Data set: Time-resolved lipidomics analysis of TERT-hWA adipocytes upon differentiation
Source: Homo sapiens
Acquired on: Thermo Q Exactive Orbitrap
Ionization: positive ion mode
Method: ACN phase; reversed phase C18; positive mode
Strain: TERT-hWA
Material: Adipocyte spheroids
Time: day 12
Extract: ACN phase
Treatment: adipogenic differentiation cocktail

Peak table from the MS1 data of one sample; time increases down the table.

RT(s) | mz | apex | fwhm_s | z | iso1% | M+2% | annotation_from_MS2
275 | 282.2795 | 3.3e5 | 11 | - | - | - |
280 | 524.3720 | 1.0e6 | 19 | 1 | 32 | 5 | LPC 18:0, C26H54NO7P [M+H]+
280 | 364.3424 | 5.9e5 | 16 | 1 | 20 | - |
280 | 491.3747 | 5.6e5 | 11 | 2 | 53 | - |
280 | 392.3738 | 2.1e5 | 19 | 1 | 20 | - |
283 | 469.3617 | 5.4e5 | 11 | 2 | 57 | - |
288 | 431.3849 | 3.2e5 | 11 | - | - | - |
288 | 447.3484 | 3.0e5 | 13 | 2 | 51 | - |
288 | 876.6626 | 1.9e5 | 11 | - | - | - |
291 | 393.2899 | 2.5e5 | 26 | - | - | - |
293 | 832.6366 | 2.5e5 | 11 | - | - | - |
293 | 374.2221 | 2.1e5 | 11 | - | - | - |
293 | 353.2481 | 1.8e5 | 11 | - | - | - |
296 | 788.6104 | 2.8e5 | 16 | 1 | 50 | - | C40H86NO13+
296 | 472.3791 | 2.0e5 | 77 | - | - | - |
296 | 533.7190 | 1.8e5 | 11 | - | - | - |
301 | 744.5840 | 3.0e5 | 8 | - | - | - | C38H82NO12+
304 | 747.5344 | 2.7e5 | 11 | 2 | 78 | - |
306 | 431.3848 | 7.0e5 | 13 | 1 | 27 | - |
306 | 408.3096 | 4.1e5 | 13 | 1 | 29 | - |
306 | 725.5213 | 3.3e5 | 11 | 2 | 97 | - |
306 | 700.5575 | 2.9e5 | 11 | 1 | 43 | - |
306 | 406.3296 | 1.8e5 | 88 | 1 | 27 | - | C23H45NNaO3+
309 | 703.5083 | 4.0e5 | 11 | 2 | 70 | - |
312 | 681.4952 | 4.7e5 | 13 | 2 | 88 | - |
312 | 656.5315 | 2.5e5 | 8 | - | - | - |
314 | 659.4822 | 5.3e5 | 13 | 2 | 80 | - |
317 | 448.3214 | 3.3e5 | 11 | - | - | - |
317 | 612.5051 | 2.3e5 | 11 | - | - | - |
320 | 637.4690 | 5.7e5 | 11 | 2 | 72 | - |
322 | 628.1955 | 7.8e5 | 13 | 1 | 53 | 39 |
322 | 615.4560 | 5.2e5 | 11 | 2 | 78 | - |
325 | 593.4426 | 5.6e5 | 13 | 2 | 72 | - |
325 | 568.4790 | 2.0e5 | 11 | - | - | - |
328 | 284.2950 | 7.9e5 | 16 | 1 | 17 | - |
328 | 634.4472 | 5.4e5 | 8 | 1 | 36 | - |
328 | 571.4294 | 5.4e5 | 13 | 2 | 63 | - |
328 | 571.3791 | 2.9e5 | 8 | - | - | - |
333 | 549.4163 | 5.4e5 | 11 | 2 | 49 | - |
336 | 527.4033 | 3.8e5 | 13 | 2 | 62 | - |
339 | 413.2666 | 1.3e7 | 62 | 1 | 25 | 3 |
339 | 429.2407 | 2.9e6 | 70 | 1 | 25 | 6 |
339 | 803.5437 | 9.8e5 | 27 | 1 | 55 | 16 |
339 | 454.2933 | 4.9e5 | 75 | 1 | 31 | - |
339 | 358.2507 | 2.2e5 | 937 | 1 | 25 | - |
339 | 480.4261 | 1.9e5 | 11 | - | - | - |
341 | 391.2846 | 2.4e7 | 48 | 1 | 27 | - |
341 | 436.3425 | 2.3e7 | 51 | 1 | 28 | 4 | C26H46NO4+
341 | 492.4052 | 5.8e5 | 24 | 1 | 35 | 5 |
341 | 422.3267 | 5.5e5 | 22 | 1 | 28 | - |
341 | 505.3897 | 2.8e5 | 11 | 2 | 59 | - |
344 | 450.3580 | 3.3e5 | 32 | 1 | 29 | - |
347 | 545.3397 | 3.6e5 | 51 | 1 | 36 | - |
347 | 300.8956 | 2.6e5 | 460 | - | - | - |
347 | 560.4233 | 2.4e5 | 51 | 1 | 37 | - |
349 | 416.3737 | 1.0e7 | 11 | 1 | 26 | 3 |
349 | 371.3159 | 8.3e6 | 11 | 1 | 24 | 3 | Di(2-ethylhexyl) adipate, C22H42O4 [M+H]+
349 | 393.2980 | 6.1e6 | 13 | 1 | 23 | 3 |
349 | 388.3426 | 3.8e6 | 11 | 1 | 25 | 3 | C22H46NO4+
349 | 409.2720 | 7.5e5 | 13 | 1 | 25 | - |
349 | 783.5749 | 4.3e5 | 11 | 1 | 62 | - |
349 | 402.3580 | 3.3e5 | 16 | 1 | 22 | - |
349 | 461.3639 | 1.8e5 | 8 | - | - | - |
357 | 505.3640 | 1.2e6 | 54 | - | - | - |
357 | 590.3975 | 5.1e5 | 51 | 1 | 38 | 8 |
357 | 562.3663 | 2.8e5 | 54 | - | - | - |
357 | 460.3060 | 2.3e5 | 54 | - | - | - |
366 | 478.1785 | 2.6e5 | 46 | 1 | 40 | 25 |
366 | 506.3674 | 2.1e5 | 56 | 1 | 24 | - |
368 | 504.3606 | 3.4e6 | 54 | - | - | - |
368 | 497.2588 | 2.3e5 | 46 | 1 | 36 | - |
371 | 481.2847 | 7.4e5 | 46 | 1 | 31 | 6 |
374 | 476.3294 | 2.3e6 | 54 | 1 | 32 | 6 |
374 | 459.3027 | 7.4e5 | 54 | - | - | - |
374 | 702.2142 | 6.0e5 | 13 | 1 | 64 | 48 |
376 | 983.5654 | 2.3e5 | 21 | 1 | 61 | 35 |
382 | 368.4254 | 4.8e5 | 40 | 1 | 26 | - |
382 | 255.0589 | 1.9e5 | 344 | - | - | - |
384 | 419.3160 | 1.5e6 | 59 | 1 | 29 | 4 |
384 | 464.3741 | 1.5e6 | 75 | 1 | 34 | 5 |
387 | 457.2720 | 3.3e5 | 53 | 1 | 32 | 8 |
390 | 441.2980 | 1.3e6 | 59 | 1 | 29 | 4 |
397 | 548.3872 | 1.5e6 | 11 | 1 | 33 | - |
397 | 503.3291 | 9.4e5 | 11 | 1 | 33 | - |
397 | 520.3558 | 6.1e5 | 8 | 1 | 28 | - |
397 | 525.3113 | 2.3e5 | 8 | - | - | - |
397 | 368.8830 | 2.2e5 | 452 | - | - | - |
408 | 312.3263 | 2.7e5 | 45 | 1 | 24 | - |
416 | 338.3420 | 6.3e5 | 13 | 1 | 25 | - |
416 | 455.3137 | 5.5e5 | 37 | 1 | 31 | - |
416 | 824.5296 | 2.1e5 | 11 | 1 | 50 | - | PI 32:2, C41H75O13P [M+NH4]+
419 | 433.3319 | 6.0e5 | 40 | 1 | 30 | - |
424 | 478.3899 | 7.0e5 | 42 | 1 | 32 | - |
424 | 575.3740 | 2.3e5 | 11 | 1 | 38 | - |
429 | 552.1975 | 1.0e6 | 27 | 1 | 47 | 30 |
429 | 612.1642 | 2.0e5 | 24 | 1 | 55 | 38 |
429 | 322.1864 | 1.9e5 | 1028 | - | - | - |
432 | 776.2331 | 4.0e5 | 11 | - | - | - |
432 | 777.2338 | 3.3e5 | 11 | 1 | 69 | 36 |
437 | 488.8730 | 3.5e5 | 347 | - | - | - |
437 | 676.4919 | 2.2e5 | 29 | 1 | 35 | - | PC 28:1, C36H70NO8P [M+H]+
443 | 702.5078 | 7.3e5 | 21 | 1 | 43 | 11 | PC 30:2, C38H72NO8P [M+H]+
445 | 485.3035 | 1.1e6 | 37 | 1 | 32 | 7 |
448 | 447.3474 | 5.0e6 | 40 | 1 | 30 | 5 |
448 | 469.3295 | 4.5e6 | 37 | 1 | 31 | 5 |
448 | 492.4054 | 4.4e6 | 40 | 1 | 33 | 6 |
448 | 915.6696 | 1.9e5 | 21 | 1 | 57 | 25 |
456 | 556.8606 | 2.8e5 | 331 | - | - | - |
467 | 576.4055 | 3.4e5 | 11 | 1 | 39 | - |
469 | 425.3632 | 3.8e5 | 50 | 1 | 30 | - | DINCH, C26H48O4 [M+H]+
475 | 461.3631 | 6.0e5 | 34 | - | - | - |
475 | 470.4211 | 3.4e5 | 45 | 1 | 29 | - |
477 | 483.3452 | 6.0e5 | 34 | 1 | 33 | 5 |
477 | 506.4212 | 5.2e5 | 34 | 1 | 36 | - | C31H56NO4+
477 | 852.5608 | 4.0e5 | 13 | 1 | 50 | 16 | PI 34:2, C43H79O13P [M+NH4]+
480 | 826.5450 | 6.5e5 | 11 | 1 | 47 | 14 | PI 32:1, C41H77O13P [M+NH4]+
480 | 549.4887 | 2.0e5 | 11 | 1 | 35 | - |
482 | 876.5607 | 5.9e5 | 13 | 1 | 47 | 14 |
482 | 902.5764 | 1.9e5 | 16 | 1 | 48 | - | PI 38:5, C47H81O13P [M+NH4]+
490 | 544.4580 | 1.8e5 | 21 | 1 | 34 | - |
493 | 734.4977 | 9.7e5 | 16 | 1 | 42 | 11 | PS 32:1, C38H72NO10P [M+H]+
493 | 516.4268 | 3.2e5 | 21 | 1 | 30 | - | C29H54O6 [M+NH4]+
493 | 850.2521 | 2.8e5 | 11 | 1 | 72 | 64 |
493 | 521.3821 | 2.4e5 | 21 | 1 | 38 | - | C29H54O6 [M+Na]+
493 | 804.5545 | 2.3e5 | 21 | 1 | 54 | - | PC 38:7, C46H78NO8P [M+H]+
501 | 626.2162 | 1.3e6 | 16 | 1 | 59 | 42 |
501 | 462.3621 | 2.6e5 | 21 | 1 | 23 | - |
501 | 467.3172 | 2.1e5 | 19 | 1 | 30 | - |
501 | 490.3931 | 2.0e5 | 19 | 1 | 32 | - |
509 | 675.5441 | 6.1e5 | 21 | 1 | 42 | 9 | SM 32:1;O2, C37H75N2O6P [M+H]+
509 | 847.6039 | 4.2e5 | 11 | 1 | 46 | - |
512 | 678.5075 | 6.0e5 | 24 | 1 | 43 | 10 | C36H72NO8P [M+H]+
512 | 553.3903 | 5.4e5 | 13 | 1 | 29 | - |
512 | 531.4082 | 3.8e5 | 13 | 1 | 30 | - |
514 | 730.5385 | 2.1e7 | 21 | 1 | 45 | 11 | C40H77NO8P+
514 | 753.5235 | 6.1e5 | 24 | 1 | 33 | - |
517 | 704.5230 | 7.5e6 | 30 | 1 | 43 | 10 | C38H75NO8P+
517 | 701.5599 | 4.9e5 | 24 | 1 | 53 | 12 | SM 34:2;O2, C39H77N2O6P [M+H]+
520 | 820.5080 | 2.8e5 | 24 | 1 | 50 | 13 |
522 | 752.5202 | 1.4e6 | 24 | - | - | - | C40H76NO8P [M+Na]+
522 | 726.5051 | 6.1e5 | 24 | 1 | 40 | 12 | C38H74NNaO8P+
525 | 759.5878 | 4.6e6 | 13 | 1 | 42 | 11 |
525 | 688.4918 | 3.0e6 | 14 | 1 | 40 | 10 |
525 | 570.5477 | 1.2e6 | 13 | 1 | 39 | 7 |
525 | 764.5437 | 9.4e5 | 13 | 1 | 42 | 10 |
525 | 742.5614 | 6.0e5 | 13 | 1 | 44 | - |
525 | 786.5254 | 4.1e5 | 13 | 1 | 44 | 13 |
525 | 755.5577 | 4.0e5 | 16 | - | - | - |
525 | 710.4737 | 3.2e5 | 14 | 1 | 41 | - |
525 | 758.5835 | 2.6e5 | 13 | - | - | - |
525 | 854.5128 | 1.9e5 | 13 | 1 | 40 | - |
528 | 662.4761 | 3.1e5 | 19 | 1 | 41 | - |
531 | 1194.8195 | 2.3e5 | 13 | 1 | 95 | - |
536 | 756.5548 | 8.6e5 | 56 | - | - | - | PC 34:3, C42H78NO8P [M+H]+
544 | 780.5547 | 7.8e5 | 21 | 1 | 53 | - | PC 36:5, C44H78NO8P [M+H]+
547 | 854.5765 | 4.8e5 | 13 | 1 | 46 | - | PI 34:1, C43H81O13P [M+NH4]+
549 | 757.5583 | 4.1e5 | 54 | - | - | - |
552 | 689.5599 | 3.0e5 | 24 | 1 | 42 | - |
552 | 924.2714 | 2.1e5 | 11 | 1 | 85 | 76 |
555 | 718.5391 | 4.9e5 | 27 | 1 | 42 | 10 |
555 | 738.5078 | 3.8e5 | 16 | 1 | 42 | - | C41H73NO8P+
555 | 904.5921 | 2.3e5 | 13 | 1 | 61 | - |
568 | 762.5289 | 5.4e5 | 19 | 1 | 44 | 13 | PS 34:1, C40H76NO10P [M+H]+
568 | 544.4580 | 2.2e5 | 16 | 1 | 37 | - | C31H58O6 [M+NH4]+
568 | 549.4135 | 2.0e5 | 16 | 1 | 31 | - |
571 | 752.4895 | 1.2e6 | 13 | 1 | 51 | 15 |
571 | 353.2478 | 3.7e5 | 11 | 1 | 28 | - |
571 | 547.4000 | 3.4e5 | 11 | 1 | 34 | - |
571 | 443.2797 | 3.0e5 | 11 | 1 | 34 | - |
571 | 569.3820 | 3.0e5 | 11 | 1 | 36 | - |
571 | 383.2219 | 2.0e5 | 11 | - | - | - |
571 | 592.4580 | 1.8e5 | 11 | - | - | - |
573 | 700.2351 | 6.6e5 | 13 | 1 | 61 | 45 |
573 | 806.5701 | 4.8e5 | 24 | 1 | 50 | - | PC 38:6, C46H80NO8P [M+H]+
573 | 634.8767 | 2.5e5 | 291 | 1 | 12 | - |
579 | 624.8480 | 2.1e5 | 312 | - | - | - |
581 | 536.1659 | 1.8e6 | 19 | 1 | 48 | 31 |
584 | 764.5221 | 4.4e5 | 13 | 1 | 53 | - | C43H75NO8P+
589 | 758.5687 | 1.6e7 | 30 | 1 | 49 | 12 | C42H81NO8P+
592 | 738.6463 | 1.9e7 | 19 | 1 | 46 | 11 |
592 | 703.5751 | 7.7e6 | 22 | 1 | 44 | 11 |
592 | 706.5384 | 4.6e6 | 24 | 1 | 42 | 10 | C38H76NO8P [M+H]+
592 | 760.6280 | 2.9e6 | 22 | 1 | 41 | 9 |
592 | 780.5506 | 1.7e6 | 27 | 1 | 48 | - | C42H80NO8P [M+Na]+
592 | 725.5571 | 1.0e6 | 24 | 1 | 49 | 11 |
592 | 737.6401 | 8.6e5 | 19 | - | - | - |
592 | 828.6149 | 4.4e5 | 19 | 1 | 40 | - |
592 | 757.5819 | 4.3e5 | 16 | 2 | 104 | - |
592 | 722.5120 | 3.9e5 | 16 | 1 | 45 | 18 | C41H73NO7P+
592 | 848.5386 | 3.7e5 | 27 | 1 | 47 | 16 |
592 | 768.0436 | 2.4e5 | 24 | 1 | 28 | - |
592 | 793.5437 | 1.8e5 | 24 | 1 | 35 | - |
595 | 732.5539 | 1.3e8 | 22 | 1 | 45 | 11 |
595 | 822.5226 | 3.4e6 | 24 | 1 | 46 | 13 |
595 | 782.5687 | 3.3e6 | 22 | 1 | 47 | - |
595 | 808.5843 | 1.4e6 | 24 | 1 | 47 | - |
595 | 743.5443 | 6.8e5 | 19 | 2 | 85 | - |
595 | 804.5509 | 3.6e5 | 22 | 1 | 46 | - |
595 | 739.5961 | 2.4e5 | 27 | 1 | 50 | - |
595 | 958.4981 | 2.3e5 | 22 | 1 | 48 | - |
